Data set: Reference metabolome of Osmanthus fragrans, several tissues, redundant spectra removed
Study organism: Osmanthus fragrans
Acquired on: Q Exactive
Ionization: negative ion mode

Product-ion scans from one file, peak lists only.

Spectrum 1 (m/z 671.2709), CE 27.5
59.0137  3, 61.9883  10, 135.0453  7, 152.0711  3, 161.0239  3
179.0347  4, 198.0926  3, 228.0896  3, 239.1188  11, 241.0979  72
242.1011  5, 256.1214  42, 300.1113  8, 315.1346  100, 316.1377  9
355.1293  7, 471.3495  3, 595.2527  3

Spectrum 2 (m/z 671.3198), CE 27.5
61.9881  33, 96.9600  19, 112.9855  11, 117.0345  25, 123.0462  9
133.0295  9, 145.0293  52, 146.0323  9, 163.0400  15, 195.9233  8
277.2165  15, 425.2681  9, 452.2166  10, 455.2793  13, 589.3011  11
633.3773  100, 634.3820  24, 635.3859  50

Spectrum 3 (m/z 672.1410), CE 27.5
107.0139  2, 135.0448  2, 151.0034  9, 161.0240  2, 163.0037  2
178.9982  4, 243.0296  6, 255.0295  21, 271.0245  42, 272.0289  4
300.0271  77, 301.0342  34, 302.0367  2, 609.1448  100, 610.1480  17

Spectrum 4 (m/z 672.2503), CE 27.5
59.0137  4, 61.9882  41, 71.0138  3, 85.0295  2, 122.0609  2
133.0295  14, 134.0376  6, 135.0451  90, 136.0481  3, 152.0717  3
161.0242  43, 179.0347  48, 518.1932  2, 550.2177  2, 565.2433  3
609.2540  100, 610.2576  17, 641.2626  5

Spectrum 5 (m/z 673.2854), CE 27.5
59.0137  5, 61.9884  4, 71.0137  3, 96.9601  2, 101.0245  2
107.0503  2, 133.0294  20, 134.0374  9, 135.0450  100, 136.0484  4
161.0242  45, 163.0406  3, 179.0347  57, 673.2849  72

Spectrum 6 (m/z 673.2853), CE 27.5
59.0137  5, 61.9883  3, 71.0138  4, 107.0502  2, 133.0294  19
134.0374  11, 135.0451  100, 136.0485  3, 161.0242  48, 162.0278  2
179.0347  53, 180.0384  2, 285.0394  5, 673.2849  70

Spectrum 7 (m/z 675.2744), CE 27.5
59.0136  3, 61.9883  5, 69.9047  3, 78.9589  54, 96.9694  10
152.9957  71, 171.0064  2, 223.0007  9, 241.0113  20, 277.2166  40
278.2207  4, 315.0475  9, 355.0281  3, 593.2720  100, 594.2753  16

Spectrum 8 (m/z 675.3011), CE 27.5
59.0137  3, 71.0138  3, 101.0244  2, 107.0503  2, 133.0294  17
134.0375  9, 135.0451  100, 136.0485  4, 161.0243  41, 179.0348  52
180.0382  2, 675.3013  77

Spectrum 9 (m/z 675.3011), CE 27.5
71.0137  3, 101.0243  2, 107.0501  2, 133.0294  17, 134.0374  8
135.0451  100, 136.0483  4, 161.0243  45, 179.0347  53, 180.0381  2
675.3006  76

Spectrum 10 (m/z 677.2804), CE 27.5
59.0137  5, 71.0137  5, 117.0346  5, 133.0294  9, 134.0372  100
149.0605  10, 160.0163  14, 161.0242  25, 175.0397  13, 193.0503  96
221.0815  5, 235.0604  10, 265.0713  20, 325.0922  26, 367.1026  17
397.1130  11, 427.1235  12, 633.2178  10

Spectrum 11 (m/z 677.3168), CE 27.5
59.0137  4, 61.9882  3, 71.0137  3, 117.0346  7, 119.0501  57
120.0536  2, 134.0372  8, 145.0293  19, 163.0399  100, 164.0432  4
193.0501  11, 677.3209  25

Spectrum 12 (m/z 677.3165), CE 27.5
59.0137  3, 71.0137  4, 73.0292  2, 101.0243  2, 133.0294  19
134.0374  8, 135.0451  100, 136.0485  4, 161.0242  47, 162.0274  2
179.0347  54, 180.0379  3, 677.3165  74

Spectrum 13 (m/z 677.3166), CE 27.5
59.0137  17, 61.9882  6, 71.0138  4, 85.0295  2, 101.0245  3
107.0502  2, 121.0296  2, 133.0294  18, 134.0376  9, 135.0451  100
136.0483  7, 161.0241  45, 162.0274  3, 179.0347  55, 180.0382  3
677.3162  77

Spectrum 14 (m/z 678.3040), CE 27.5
59.0136  4, 61.9882  27, 71.0136  2, 78.9589  51, 89.0241  2
96.9694  7, 101.0242  2, 152.9957  100, 176.0715  4, 220.0614  9
277.2168  35, 278.2194  4, 281.2482  8, 397.1344  7, 415.1453  2
431.2185  6, 597.3019  2, 678.3040  37

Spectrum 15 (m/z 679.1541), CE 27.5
78.9589  3, 79.9573  4, 96.9600  100

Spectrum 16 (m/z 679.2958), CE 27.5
59.0137  3, 117.0345  5, 132.0217  2, 134.0372  84, 135.0401  4
149.0606  7, 160.0164  9, 175.0397  7, 193.0502  100, 194.0534  6
679.2952  12

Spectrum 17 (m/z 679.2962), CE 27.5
59.0137  2, 117.0345  5, 132.0216  4, 134.0373  84, 135.0400  3
149.0607  7, 160.0164  16, 164.0476  5, 175.0398  16, 179.0712  5
193.0503  100, 194.0538  5, 337.0928  3, 679.2972  14

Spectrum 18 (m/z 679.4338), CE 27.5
59.0139  33, 61.9881  100, 112.9858  31, 190.9117  33, 194.9666  31
298.8415  33, 358.0351  36, 362.8655  37, 423.0763  36, 538.1215  37
551.0011  35

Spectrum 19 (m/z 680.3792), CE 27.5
61.9882  100

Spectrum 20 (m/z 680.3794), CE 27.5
61.9882  100

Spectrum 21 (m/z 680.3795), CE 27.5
61.9882  100, 152.9957  2

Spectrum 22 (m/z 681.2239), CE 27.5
59.0138  2, 60.9930  18, 88.9880  100, 161.0242  3, 179.0349  3
411.1657  3, 429.1749  4, 591.2294  4

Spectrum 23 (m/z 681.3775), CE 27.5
61.9882  100, 277.2173  2

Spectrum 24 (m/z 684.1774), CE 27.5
61.9883  24, 71.0138  3, 85.0294  4, 113.0243  7, 123.0448  4
133.0294  22, 134.0366  3, 135.0451  65, 150.0322  3, 151.0405  8
161.0243  75, 162.0274  4, 179.0347  100, 180.0382  6, 459.1493  5
487.1443  7, 621.1819  50, 622.1862  8

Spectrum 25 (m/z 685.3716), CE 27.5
59.0138  5, 61.9883  6, 101.0243  4, 121.0294  3, 135.0451  5
136.0164  19, 151.0399  23, 161.0242  8, 183.1025  5, 197.0220  7
357.1337  23, 358.1355  4, 469.3358  6, 485.3256  3, 487.3422  100
488.3450  15, 647.2835  4, 685.3727  40

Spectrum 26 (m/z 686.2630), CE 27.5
58.9960  6, 101.0065  54, 137.0607  7, 137.0970  8, 169.0690  40
195.0846  18, 203.1075  9, 204.1020  5, 219.0845  37, 221.1179  15
237.0950  53, 240.0694  5, 255.1056  100, 256.1091  6, 266.1028  23
386.1600  7, 430.1494  5, 464.1373  16

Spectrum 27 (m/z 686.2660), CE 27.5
61.9882  100, 650.3977  3

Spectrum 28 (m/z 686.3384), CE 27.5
61.9882  100

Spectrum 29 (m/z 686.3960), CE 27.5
61.9882  100

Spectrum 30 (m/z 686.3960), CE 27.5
61.9882  100

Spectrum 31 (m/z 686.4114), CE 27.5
61.9882  100

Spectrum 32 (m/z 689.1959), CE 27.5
79.9572  3, 96.9600  100

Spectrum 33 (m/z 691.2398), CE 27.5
61.9882  11, 78.9589  28, 79.9573  4, 96.9600  100, 152.9957  31
194.9372  3, 223.0013  4, 241.0115  10, 277.2166  15, 315.0462  5
371.0057  2, 431.0244  7, 593.2723  56, 594.2760  10

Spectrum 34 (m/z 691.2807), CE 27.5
59.0136  3, 117.0347  11, 119.0502  85, 120.0536  3, 145.0294  61
146.0332  3, 163.0399  100, 164.0432  5, 187.0397  2, 191.0565  3
325.0925  37, 326.0966  4

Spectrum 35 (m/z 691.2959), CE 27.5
59.0137  5, 71.0138  3, 89.0242  3, 96.9599  2, 107.0502  3
133.0295  18, 134.0374  10, 135.0451  100, 136.0483  4, 161.0242  48
162.0275  2, 179.0347  59, 180.0382  3, 691.2958  74

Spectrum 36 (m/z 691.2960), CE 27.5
59.0137  4, 61.9883  4, 71.0136  3, 96.9600  2, 101.0243  2
107.0503  2, 133.0294  19, 134.0375  9, 135.0451  100, 136.0484  4
161.0242  45, 162.0278  2, 179.0347  51, 180.0381  3, 691.2958  73

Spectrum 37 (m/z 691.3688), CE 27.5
59.0137  100, 61.9882  3, 68.9956  5, 112.9856  4, 114.9340  8
161.0242  6, 179.0349  6, 194.0580  6, 209.0816  16, 633.3842  2

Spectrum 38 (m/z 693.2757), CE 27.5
59.0137  4, 61.9883  2, 71.0138  2, 89.0396  2, 117.0345  7
132.0217  2, 134.0373  90, 135.0423  3, 149.0606  7, 160.0164  12
161.0245  3, 175.0398  13, 193.0503  100, 194.0536  5, 205.1229  4
693.2751  22

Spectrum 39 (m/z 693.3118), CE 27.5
59.0138  4, 61.9883  3, 71.0137  5, 101.0243  2, 107.0502  2
119.0502  3, 133.0294  19, 134.0375  11, 135.0451  100, 136.0483  5
161.0243  49, 162.0273  3, 163.0397  5, 177.0191  5, 179.0348  53
180.0379  3, 193.0502  5, 693.3111  71

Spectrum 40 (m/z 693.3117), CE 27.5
59.0137  6, 61.9882  5, 71.0137  4, 89.0244  2, 96.9599  3
133.0294  17, 134.0375  11, 135.0451  100, 136.0482  4, 161.0242  45
162.0280  2, 179.0347  52, 180.0381  3, 193.0504  2, 631.2863  3
693.3109  71

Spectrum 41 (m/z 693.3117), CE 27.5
59.0137  6, 61.9881  2, 71.0137  5, 85.0295  2, 89.0244  3
96.9602  2, 101.0243  2, 107.0502  3, 133.0294  18, 134.0375  9
135.0451  100, 136.0484  4, 161.0242  45, 162.0278  2, 179.0347  56
180.0383  2, 693.3112  78

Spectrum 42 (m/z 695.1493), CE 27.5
79.9573  3, 96.9600  100

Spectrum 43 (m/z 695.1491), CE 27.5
79.9573  3, 96.9600  100

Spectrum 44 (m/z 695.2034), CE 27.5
85.0294  5, 93.0345  3, 135.0451  2, 161.0242  3, 173.0452  4
179.0345  2, 191.0558  100, 192.0591  4, 353.0864  22

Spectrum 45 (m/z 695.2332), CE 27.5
121.0295  10, 132.0218  2, 133.0294  42, 134.0367  3, 135.0452  31
161.0243  100, 162.0276  5, 177.0554  4, 179.0349  16, 221.0453  3
323.0766  20, 356.1255  10, 371.1502  2, 695.2331  59

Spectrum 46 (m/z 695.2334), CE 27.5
59.0138  3, 71.0138  2, 119.0502  2, 121.0294  11, 132.0216  3
133.0294  46, 134.0385  4, 135.0452  38, 136.0486  2, 161.0243  100
162.0277  6, 163.0402  5, 177.0557  3, 179.0348  19, 221.0458  3
323.0766  27, 356.1259  10, 695.2302  58

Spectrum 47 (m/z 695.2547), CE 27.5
69.0344  2, 85.0294  6, 87.0089  2, 93.0344  4, 96.9600  2
139.1127  2, 161.0240  3, 173.0454  2, 183.1022  13, 191.0558  100
192.0591  4, 337.0924  28, 338.0963  2, 357.1547  9

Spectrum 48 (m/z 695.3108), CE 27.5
59.0137  100, 61.9882  3, 78.9589  8, 695.3104  47

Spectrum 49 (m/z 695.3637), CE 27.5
59.0137  100, 61.9883  59, 121.0294  4, 149.0244  11, 150.0326  5
161.0245  6, 162.0323  9, 164.0477  7, 165.0552  7, 195.0657  14
277.2168  57, 278.2205  5, 425.2693  31, 426.2723  6, 455.2794  71
456.2844  14, 471.3468  4, 473.2898  5

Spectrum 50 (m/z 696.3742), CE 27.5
61.9882  100, 633.3782  5

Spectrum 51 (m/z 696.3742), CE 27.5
61.9882  100, 119.9470  2, 633.3782  3

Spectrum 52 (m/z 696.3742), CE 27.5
61.9882  100

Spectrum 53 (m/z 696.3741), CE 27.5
61.9882  100

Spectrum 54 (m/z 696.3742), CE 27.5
61.9882  100

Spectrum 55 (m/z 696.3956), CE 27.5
61.9882  100

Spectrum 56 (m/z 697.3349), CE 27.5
61.9882  16, 78.9189  22, 92.0683  4, 96.9598  4, 113.0248  5
117.0347  5, 119.0498  4, 136.0163  4, 145.0297  8, 277.2168  100
278.2205  7, 308.1890  5, 382.1423  4, 383.1317  5, 384.8341  4
617.3840  6, 621.6572  4, 697.3320  15

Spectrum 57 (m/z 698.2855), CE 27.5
59.0137  2, 61.9882  100

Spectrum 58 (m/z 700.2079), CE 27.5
59.0138  4, 61.9882  100, 71.0136  4, 85.0295  3, 113.0244  5
133.0294  13, 134.0380  4, 135.0452  18, 136.0487  3, 160.0164  9
161.0243  42, 162.0279  4, 175.0399  11, 179.0351  5, 193.0499  3
461.1653  4, 637.2126  43, 638.2163  9

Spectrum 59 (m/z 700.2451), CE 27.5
61.9882  100

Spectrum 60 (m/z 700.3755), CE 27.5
61.9882  100

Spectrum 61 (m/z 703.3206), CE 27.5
61.9882  4, 79.9573  4, 96.9600  100, 703.3204  44

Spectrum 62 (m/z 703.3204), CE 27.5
79.9573  4, 96.9600  100, 703.3207  40

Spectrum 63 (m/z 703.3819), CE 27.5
61.9883  100, 96.9599  71, 145.0292  71, 171.1018  26, 214.7938  23
251.7376  20, 263.7275  21, 301.7233  21, 415.8095  21, 499.5145  22

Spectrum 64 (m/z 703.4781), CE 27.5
59.0137  100, 91.0401  4, 293.2119  31, 294.2162  3

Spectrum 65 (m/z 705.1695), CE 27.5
79.9573  3, 96.9600  100

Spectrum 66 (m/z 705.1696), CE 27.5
79.9573  3, 96.9600  100

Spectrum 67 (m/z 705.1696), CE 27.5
79.9573  3, 96.9600  100

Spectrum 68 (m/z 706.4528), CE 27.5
61.9882  100

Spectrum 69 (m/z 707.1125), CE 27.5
79.9573  3, 96.9600  100

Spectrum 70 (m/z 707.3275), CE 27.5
117.0345  5, 132.0216  3, 134.0373  81, 135.0403  4, 149.0607  6
160.0164  10, 175.0398  10, 193.0503  100, 194.0539  6, 707.3258  12

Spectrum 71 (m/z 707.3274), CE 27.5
59.0136  2, 71.0137  2, 117.0345  6, 132.0217  2, 134.0372  88
135.0412  3, 149.0606  8, 160.0164  11, 175.0396  9, 193.0502  100
194.0535  6, 707.3270  18

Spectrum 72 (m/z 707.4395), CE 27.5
96.9600  71, 265.1473  100, 266.1505  8

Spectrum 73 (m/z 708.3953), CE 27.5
61.9882  100

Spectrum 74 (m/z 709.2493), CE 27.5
59.0137  7, 121.0294  18, 132.0216  23, 134.0373  30, 135.0459  4
149.0606  5, 160.0164  98, 161.0206  5, 175.0398  100, 176.0433  6
193.0504  22, 337.0925  62, 338.0961  6, 356.1260  21, 357.1326  6
371.1493  9, 487.3420  18, 709.2478  59
